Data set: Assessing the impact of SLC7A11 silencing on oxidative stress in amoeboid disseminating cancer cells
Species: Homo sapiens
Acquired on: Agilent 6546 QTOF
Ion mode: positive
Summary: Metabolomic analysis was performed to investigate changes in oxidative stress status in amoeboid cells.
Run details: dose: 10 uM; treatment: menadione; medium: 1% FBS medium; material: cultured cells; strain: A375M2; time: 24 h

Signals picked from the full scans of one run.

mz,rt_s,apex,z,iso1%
436.339,1101,9.4e3,1,41
570.251,1101,6.1e3,-,-
339.175,1102,1.8e4,-,-
481.251,1102,1.5e4,-,-
381.143,1102,6.6e3,-,-
279.156,1103,1.7e4,-,-
806.547,1103,1.6e4,-,-
372.362,1103,1.3e4,1,41
315.154,1103,8.9e3,-,-
423.195,1104,3.2e4,1,22
428.369,1104,1.8e4,1,44
149.030,1104,1.1e4,-,-
365.190,1104,9.1e3,-,-
389.169,1104,6.3e3,-,-
439.170,1104,6.0e3,-,-
411.355,1105,3.6e4,1,27
566.317,1105,2.3e4,1,45
434.336,1105,1.2e4,1,35
433.337,1105,1.1e4,-,-
502.323,1105,9.5e3,1,39
372.345,1106,1.7e4,1,23
150.025,1106,1.3e4,-,-
480.341,1106,1.1e4,-,-
226.949,1106,8.6e3,-,-
426.354,1106,8.3e3,1,43
539.242,1106,6.4e3,1,29
544.335,1107,1.8e4,1,42
653.357,1107,1.2e4,1,47
456.318,1107,7.2e3,-,-
771.453,1108,2.2e4,1,59
895.580,1108,1.3e4,1,56
397.154,1108,8.8e3,-,-
749.471,1108,7.4e3,-,-
542.317,1109,6.5e3,1,46
184.204,1111,2.2e4,1,20
223.110,1111,1.3e4,1,20
546.252,1111,1.1e4,-,-
530.354,1111,6.5e3,1,51
326.634,1111,6.3e3,-,-
524.270,1112,2.3e4,1,40
502.289,1112,2.0e4,1,38
345.181,1112,1.9e4,1,28
590.316,1112,1.0e4,1,34
609.331,1113,2.6e4,1,30
568.335,1113,7.8e3,-,-
1053.385,1115,5.6e3,1,61
943.656,1116,2.0e4,-,-
353.133,1116,1.3e4,1,28
508.372,1116,6.7e3,-,-
228.046,1116,6.0e3,-,-
550.286,1117,3.4e4,1,42
528.304,1117,2.8e4,1,33
572.267,1117,1.3e4,1,39
387.286,1117,9.9e3,1,31
599.233,1117,8.1e3,1,48
354.282,1117,7.5e3,-,-
573.167,1118,6.6e3,1,44
209.152,1119,1.2e4,-,-
436.339,1119,8.5e3,1,45
479.200,1119,7.1e3,-,-
416.371,1120,8.1e3,-,-
333.312,1121,6.5e3,-,-
440.406,1122,1.5e4,1,34
431.245,1122,6.3e3,-,-
504.302,1123,5.9e3,-,-
387.269,1124,5.7e3,-,-
566.317,1125,1.0e4,1,33
544.334,1125,8.2e3,1,44
381.143,1127,1.4e4,1,27
897.523,1128,2.0e4,1,58
343.130,1128,8.3e3,-,-
402.355,1128,7.7e3,-,-
261.086,1128,7.0e3,-,-
399.096,1128,6.0e3,-,-
247.071,1129,1.9e4,1,21
895.505,1129,9.8e3,1,57
571.357,1129,6.5e3,-,-
913.516,1129,5.7e3,1,54
381.085,1130,2.1e4,1,23
755.386,1130,1.5e4,1,55
340.391,1130,1.5e4,-,-
105.032,1130,1.4e4,-,-
221.094,1130,8.1e3,-,-
437.232,1130,5.7e3,-,-
367.127,1131,3.2e4,1,22
397.138,1131,1.1e4,1,34
592.332,1131,9.2e3,1,43
757.400,1131,9.0e3,1,60
542.317,1131,7.3e3,1,34
581.254,1131,7.0e3,-,-
1051.529,1132,1.2e4,1,71
581.250,1132,1.0e4,-,-
520.336,1132,7.0e3,1,41
367.149,1132,6.7e3,-,-
537.126,1132,6.5e3,1,42
927.399,1132,5.6e3,1,70
413.190,1133,3.2e4,1,32
528.303,1133,8.6e3,1,54
487.226,1133,6.4e3,-,-
481.400,1133,6.0e3,-,-
761.388,1134,2.5e4,1,45
119.085,1134,1.0e4,-,-
547.246,1134,9.6e3,1,44
387.088,1134,6.9e3,-,-
885.516,1135,3.0e4,1,60
576.265,1135,2.7e4,1,39
554.283,1135,2.4e4,1,38
598.246,1135,1.3e4,1,45
550.285,1135,1.1e4,1,37
555.284,1135,7.6e3,-,-
901.509,1135,7.0e3,1,69
572.267,1135,5.8e3,-,-
347.180,1136,2.8e4,1,19
268.298,1136,8.2e3,-,-
556.366,1136,7.1e3,1,36
369.381,1136,6.7e3,-,-
504.276,1137,9.3e3,1,26
498.303,1138,8.2e3,1,45
251.124,1138,7.7e3,-,-
589.250,1138,5.7e3,-,-
540.421,1139,2.6e4,1,32
475.320,1139,1.6e4,1,32
457.150,1139,1.3e4,1,26
556.367,1139,7.5e3,1,34
435.168,1139,7.0e3,1,32
806.564,1139,6.1e3,-,-
437.211,1140,7.4e3,-,-
351.175,1141,2.0e4,-,-
311.292,1141,1.7e4,1,26
607.239,1141,5.7e3,-,-
673.316,1142,1.3e4,1,48
651.335,1142,1.2e4,1,38
556.453,1142,1.1e4,1,44
428.370,1142,8.2e3,-,-
695.298,1142,8.0e3,1,39
426.338,1142,7.8e3,-,-
421.195,1143,7.3e3,-,-
409.234,1143,6.3e3,-,-
472.226,1144,6.8e3,-,-
241.175,1144,6.7e3,-,-
354.406,1145,1.2e4,-,-
255.191,1145,6.6e3,-,-
343.243,1146,3.4e4,1,23
299.217,1146,2.7e4,1,21
513.338,1146,1.3e4,1,27
539.315,1146,8.8e3,1,33
574.247,1147,2.3e4,1,40
389.266,1147,1.1e4,1,33
556.380,1147,8.5e3,-,-
642.234,1147,6.0e3,-,-
556.386,1148,8.6e3,-,-
440.231,1148,5.7e3,-,-
400.376,1149,3.5e4,1,32
618.312,1149,1.6e4,1,39
596.330,1149,1.5e4,1,37
571.358,1149,8.1e3,1,34
592.333,1149,6.1e3,1,54
400.391,1149,5.7e3,-,-
491.357,1150,9.4e3,-,-
589.423,1150,7.7e3,-,-
439.226,1151,1.6e4,-,-
319.222,1153,1.9e4,1,23
465.242,1153,8.7e3,1,39
649.317,1154,2.7e4,1,44
627.335,1154,2.4e4,1,36
671.299,1154,1.5e4,1,35
519.256,1154,5.9e3,-,-
641.309,1155,3.3e4,1,32
451.226,1155,2.3e4,1,27
497.217,1155,1.1e4,-,-
843.362,1155,1.1e4,1,47
444.402,1156,6.6e3,-,-
859.565,1156,6.5e3,1,62
837.338,1157,6.4e3,1,50
273.146,1158,2.1e4,1,29
282.277,1158,1.4e4,-,-
381.145,1158,8.2e3,-,-
185.131,1158,5.9e3,-,-
241.120,1159,2.8e4,1,24
213.125,1159,2.0e4,-,-
305.172,1159,1.3e4,1,22
381.142,1159,1.0e4,1,34
581.202,1159,8.1e3,-,-
157.100,1159,6.2e3,-,-
209.094,1160,2.5e4,1,24
243.133,1160,8.8e3,-,-
373.212,1161,1.5e4,1,27
395.195,1161,7.4e3,-,-
530.316,1161,6.5e3,-,-
143.084,1162,1.6e4,-,-
343.128,1162,7.3e3,-,-
793.313,1162,6.4e3,-,-
129.069,1162,6.3e3,-,-
219.172,1162,6.1e3,-,-
315.154,1162,5.8e3,-,-
482.320,1163,7.8e3,-,-
245.151,1163,6.9e3,-,-
413.189,1163,6.2e3,-,-
291.191,1163,5.8e3,-,-
199.110,1164,2.2e4,1,20
227.105,1164,1.2e4,-,-
128.061,1164,7.4e3,-,-
594.312,1165,3.5e4,1,38
572.330,1165,3.0e4,1,37
504.302,1165,7.9e3,1,41
589.249,1165,7.1e3,-,-
435.195,1165,6.7e3,-,-
521.202,1165,6.4e3,-,-
662.299,1165,5.8e3,-,-
556.299,1166,3.4e4,1,30
578.281,1166,2.9e4,1,34
415.205,1166,1.2e4,1,25
415.281,1166,1.0e4,1,31
495.296,1166,7.6e3,-,-
584.483,1167,1.3e4,1,40
600.262,1167,1.1e4,1,37
419.199,1167,8.8e3,1,41
564.334,1168,1.3e4,1,36
649.317,1168,8.1e3,1,44
1085.798,1168,7.7e3,-,-
249.182,1169,1.8e4,1,22
627.335,1169,8.3e3,-,-
455.156,1169,7.9e3,-,-
493.237,1170,2.5e4,1,26
189.126,1170,1.1e4,-,-
585.356,1170,6.0e3,-,-
352.243,1171,1.7e4,1,30
562.316,1171,5.7e3,-,-
675.332,1172,1.7e4,1,42
697.315,1172,8.8e3,1,39
653.351,1173,1.6e4,1,44
479.253,1173,5.6e3,-,-
419.179,1174,1.3e4,-,-
759.571,1174,6.4e3,-,-
556.271,1175,8.0e3,-,-
598.293,1175,5.8e3,-,-
340.391,1176,3.0e4,-,-
161.095,1176,3.0e4,1,13
294.204,1176,2.6e4,1,29
315.134,1176,2.5e4,1,19
235.131,1176,1.9e4,-,-
471.289,1176,1.1e4,1,34
577.200,1176,1.0e4,-,-
179.105,1176,9.7e3,-,-
813.560,1176,8.0e3,-,-
322.235,1176,7.1e3,-,-
814.561,1176,6.7e3,-,-
175.110,1176,5.9e3,-,-
203.105,1177,2.3e4,-,-
435.195,1177,1.6e4,-,-
575.329,1177,1.1e4,1,32
814.569,1177,8.2e3,-,-
595.239,1177,7.5e3,-,-
927.381,1177,6.0e3,1,62
677.479,1177,6.0e3,-,-
692.357,1177,5.7e3,-,-
209.152,1178,6.5e3,-,-
575.212,1178,6.0e3,-,-
607.238,1179,3.7e4,1,30
367.164,1179,6.2e3,-,-
476.271,1180,8.8e3,1,36
454.289,1180,8.3e3,-,-
460.410,1180,7.9e3,-,-
773.356,1180,6.7e3,-,-
571.218,1181,6.7e3,-,-
568.453,1182,1.9e4,1,41
381.143,1182,1.5e4,1,37
365.112,1182,8.7e3,-,-
801.490,1182,7.9e3,-,-
451.226,1183,1.1e4,1,28
558.268,1183,6.6e3,-,-
757.466,1184,1.3e4,1,45
723.293,1184,1.2e4,1,42
679.330,1185,2.9e4,1,34
701.311,1185,2.8e4,1,40
518.318,1185,1.3e4,-,-
452.516,1185,5.7e3,-,-
479.258,1186,2.6e4,1,30
399.235,1186,2.0e4,1,26
496.336,1186,1.7e4,-,-
416.261,1186,1.5e4,-,-
458.282,1186,1.1e4,1,37
530.419,1186,7.8e3,-,-
480.304,1186,6.4e3,-,-
502.286,1186,5.9e3,-,-
497.211,1187,2.4e4,1,35
713.439,1187,1.9e4,1,49
277.177,1187,1.8e4,1,17
437.190,1187,1.7e4,-,-
565.293,1187,8.1e3,-,-
708.484,1187,6.4e3,-,-
1019.602,1188,2.7e4,1,64
467.223,1188,1.2e4,-,-
955.422,1188,1.1e4,1,53
262.141,1188,7.0e3,-,-
395.203,1189,3.5e4,1,27
526.272,1189,1.6e4,1,34
225.110,1189,1.4e4,-,-
530.320,1189,1.2e4,1,32
552.302,1189,1.2e4,1,32
512.282,1189,1.1e4,1,45
272.108,1189,1.0e4,-,-
425.334,1190,6.2e3,-,-
669.413,1191,2.0e4,-,-
293.172,1191,1.9e4,-,-
565.228,1191,1.5e4,1,34
519.409,1191,1.0e4,-,-
664.457,1191,8.5e3,1,43
480.401,1191,7.1e3,-,-
315.154,1192,6.3e3,-,-
593.289,1193,2.0e4,1,35
422.232,1193,1.1e4,-,-
399.246,1193,6.4e3,-,-
475.227,1194,3.4e4,1,26
625.388,1194,2.6e4,1,36
445.252,1194,1.5e4,1,28
569.379,1194,1.2e4,-,-
620.432,1194,7.7e3,1,55
511.190,1195,1.5e4,-,-
529.424,1195,1.3e4,1,46
